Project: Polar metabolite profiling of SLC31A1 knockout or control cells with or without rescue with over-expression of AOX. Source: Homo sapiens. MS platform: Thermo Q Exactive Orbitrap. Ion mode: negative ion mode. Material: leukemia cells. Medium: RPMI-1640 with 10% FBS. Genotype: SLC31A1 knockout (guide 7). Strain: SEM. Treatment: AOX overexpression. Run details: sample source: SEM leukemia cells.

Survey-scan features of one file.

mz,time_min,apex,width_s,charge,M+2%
319.031,13.25,5.3e5,22,-,-
387.058,13.25,2.1e5,17,-,-
419.048,13.27,4.5e5,20,1,-
373.042,13.27,3.4e5,15,1,-
487.073,13.27,1.1e5,16,-,-
265.020,13.27,8.4e4,17,-,-
240.052,13.33,3.9e5,11,1,-
342.045,13.33,3.8e5,12,1,-
433.063,13.33,1.9e5,62,-,-
216.052,13.33,1.7e5,12,-,-
345.059,13.33,1.5e5,14,1,-
364.027,13.33,8.4e4,12,-,-
289.021,13.35,3.8e5,17,1,-
159.528,13.35,1.4e5,11,-,-
172.062,13.35,7.0e4,14,-,-
355.053,13.37,9.8e4,13,-,-
275.041,13.38,1.3e6,17,-,-
479.069,13.38,2.1e5,40,-,-
286.021,13.38,9.6e4,12,-,-
437.058,13.40,1.7e5,19,-,-
197.010,13.43,2.5e5,36,-,-
227.020,13.43,1.8e5,35,1,-
276.045,13.43,1.5e5,17,1,-
435.079,13.45,2.2e5,62,-,-
273.026,13.48,1.9e5,22,-,-
331.031,13.56,3.5e5,75,-,-
317.016,13.56,7.9e4,17,-,-
152.036,13.56,6.8e4,339,-,-
228.932,13.58,8.4e4,4,-,-
153.113,13.61,8.0e4,20,-,-
259.010,13.66,1.9e5,15,1,-
393.032,13.66,1.2e5,16,-,-
285.026,13.69,2.0e5,16,-,-
257.982,13.76,1.1e5,3,-,-
271.010,13.79,1.7e5,15,1,-
336.058,13.79,8.9e4,13,1,-
395.048,13.79,7.8e4,13,1,-
86.025,13.79,7.5e4,336,-,-
359.063,13.81,1.0e5,22,-,-
128.036,13.87,7.4e5,62,-,-
541.068,13.89,1.5e5,15,1,6
377.037,13.89,6.9e4,20,-,-
275.041,13.94,7.0e5,13,1,-
170.010,14.02,9.0e4,155,-,-
361.042,14.04,9.9e4,25,1,-
214.000,14.05,2.4e5,90,-,-
195.087,14.07,1.8e5,28,-,-
178.060,14.07,8.4e4,25,-,-
254.982,14.10,1.7e5,12,-,-
138.094,14.10,1.3e5,25,-,-
183.113,14.13,7.8e5,23,-,-
131.083,14.13,4.2e5,23,-,-
116.929,14.13,2.8e5,68,-,-
445.063,14.15,1.0e5,20,1,-
235.079,14.15,6.7e4,23,-,-
205.095,14.18,8.0e4,28,-,-
149.010,14.28,6.8e4,17,-,-
194.906,14.33,2.6e5,99,-,-
507.064,14.46,1.3e5,37,1,-
373.042,14.54,1.1e5,14,-,-
254.982,14.59,1.1e5,12,-,-
417.069,14.70,1.4e5,96,-,-
168.984,14.70,7.9e4,23,-,-
89.025,14.72,5.9e5,5,-,-
198.955,14.72,1.2e5,290,-,-
89.025,14.80,5.8e5,14,-,-
275.041,14.80,1.3e5,14,1,-
444.948,14.80,1.1e5,22,1,16
258.921,14.84,1.7e5,202,-,-
238.892,14.85,8.1e4,17,-,-
257.982,14.88,8.8e4,3,-,-
128.036,14.93,6.8e5,16,-,-
289.057,14.93,7.4e4,11,-,-
503.049,14.95,1.1e5,14,-,-
382.966,14.98,7.3e4,23,-,-
213.982,15.01,5.1e5,6,-,-
228.932,15.01,1.8e5,3,-,-
294.904,15.01,7.9e4,3,-,-
89.025,15.03,6.4e5,11,-,-
127.004,15.03,4.5e5,81,-,-
121.030,15.03,3.9e5,22,-,-
335.009,15.03,1.2e5,15,1,-
228.999,15.03,1.2e5,14,-,-
141.002,15.06,1.4e5,20,-,-
91.022,15.13,4.3e5,22,-,-
128.036,15.16,7.1e5,17,-,-
479.069,15.16,9.8e4,19,1,-
117.019,15.32,4.1e5,50,-,-
89.025,15.34,6.1e5,17,-,-
80.965,15.34,6.0e5,12,-,-
363.978,15.47,1.0e5,17,-,-
231.975,15.47,6.8e4,19,-,-
80.965,15.47,5.6e5,12,-,-
135.945,15.47,1.1e5,313,-,-
121.030,15.58,3.4e5,5,-,-
406.903,15.60,1.3e5,129,1,-
135.030,15.68,1.4e6,26,-,-
80.965,15.73,5.7e5,17,-,-
91.022,15.73,3.9e5,6,-,-
381.988,15.73,6.7e4,17,1,-
